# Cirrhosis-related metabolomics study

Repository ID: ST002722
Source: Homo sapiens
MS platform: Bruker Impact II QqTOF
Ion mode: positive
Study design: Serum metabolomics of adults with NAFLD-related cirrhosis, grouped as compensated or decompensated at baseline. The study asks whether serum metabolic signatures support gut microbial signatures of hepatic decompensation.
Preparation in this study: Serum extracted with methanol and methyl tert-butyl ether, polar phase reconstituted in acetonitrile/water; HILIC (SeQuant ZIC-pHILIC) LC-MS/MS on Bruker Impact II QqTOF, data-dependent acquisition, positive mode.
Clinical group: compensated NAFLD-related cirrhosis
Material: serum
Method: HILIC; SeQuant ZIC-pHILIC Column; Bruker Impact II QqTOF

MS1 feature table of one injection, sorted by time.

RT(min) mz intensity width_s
1.94 500.362 1.2e4 18
1.94 566.400 1.2e4 21
1.94 654.458 1.2e4 18
1.94 682.985 1.2e4 18
1.94 806.565 1.1e4 21
1.94 689.490 1.1e4 18
1.94 762.538 1.1e4 21
1.94 559.394 1.1e4 24
1.94 711.504 9.9e3 18
1.94 515.367 9.4e3 18
1.94 718.507 9.3e3 18
1.94 799.557 8.7e3 18
1.94 581.412 8.6e3 21
1.94 537.381 8.4e3 21
1.94 493.353 8.2e3 15
1.94 471.340 7.2e3 15
1.94 740.522 6.9e3 21
1.94 552.390 6.7e3 18
1.94 534.367 6.2e3 21
1.94 952.668 5.1e3 24
1.94 851.090 4.6e3 21
1.94 449.327 4.3e3 18
1.94 813.568 3.8e3 38
1.94 769.542 3.8e3 12
1.94 464.333 3.7e3 24
1.94 747.528 3.6e3 12
1.94 503.321 3.4e3 18
1.94 641.448 3.3e3 15
1.94 338.342 2.7e3 12
1.99 690.483 2.2e4 18
1.99 734.512 1.8e4 21
1.99 741.516 1.5e4 18
1.99 763.530 1.4e4 18
1.99 733.514 1.2e4 24
1.99 756.522 1.1e4 18
1.99 492.316 1.0e4 27
1.99 836.583 1.0e4 12
1.99 814.563 9.9e3 21
1.99 821.569 9.7e3 24
1.99 785.542 9.7e3 21
1.99 807.559 9.1e3 15
1.99 530.380 8.8e3 21
1.99 705.991 7.6e3 18
1.99 880.609 7.3e3 21
1.99 784.551 6.6e3 21
1.99 486.351 6.2e3 21
1.99 843.582 6.0e3 18
1.99 858.591 5.9e3 18
1.99 865.598 5.8e3 24
1.99 828.574 5.6e3 21
1.99 938.655 5.5e3 12
1.99 924.635 5.4e3 24
1.99 807.064 5.4e3 24
1.99 508.362 5.2e3 15
1.99 603.924 4.7e3 18
1.99 567.396 4.7e3 24
1.99 674.474 4.6e3 21
1.99 791.553 4.5e3 35
1.99 872.600 4.4e3 18
1.99 669.964 4.4e3 12
1.99 982.680 4.1e3 18
1.99 647.952 4.1e3 21
1.99 612.425 4.0e3 24
1.99 909.626 4.0e3 21
1.99 568.402 4.0e3 18
1.99 910.625 4.0e3 18
1.99 879.607 3.9e3 30
1.99 743.014 3.6e3 18
1.99 895.120 3.6e3 12
1.99 597.752 3.6e3 15
1.99 563.731 3.6e3 12
1.99 457.325 3.5e3 27
1.99 574.903 3.5e3 15
1.99 857.595 3.5e3 35
1.99 617.099 3.5e3 15
1.99 583.078 3.4e3 15
1.99 593.082 3.4e3 24
1.99 627.104 3.3e3 24
1.99 530.875 3.3e3 15
1.99 881.105 3.3e3 12
1.99 896.620 3.2e3 18
1.99 559.060 2.9e3 15
1.99 867.597 2.8e3 27
1.99 602.758 2.7e3 15
1.99 587.748 2.6e3 12
1.99 549.054 2.6e3 12
1.99 670.802 2.6e3 12
2.04 560.396 8.9e3 21
2.04 506.332 5.6e3 24
2.04 428.319 5.0e3 18
2.04 835.584 4.6e3 35
2.04 852.582 4.6e3 21
2.04 887.611 4.4e3 18
2.04 578.406 3.9e3 27
2.04 656.456 3.9e3 27
2.04 384.295 3.6e3 15
2.04 573.734 3.5e3 15
2.04 665.798 3.5e3 18
2.04 675.804 3.5e3 21
2.04 631.775 3.3e3 15
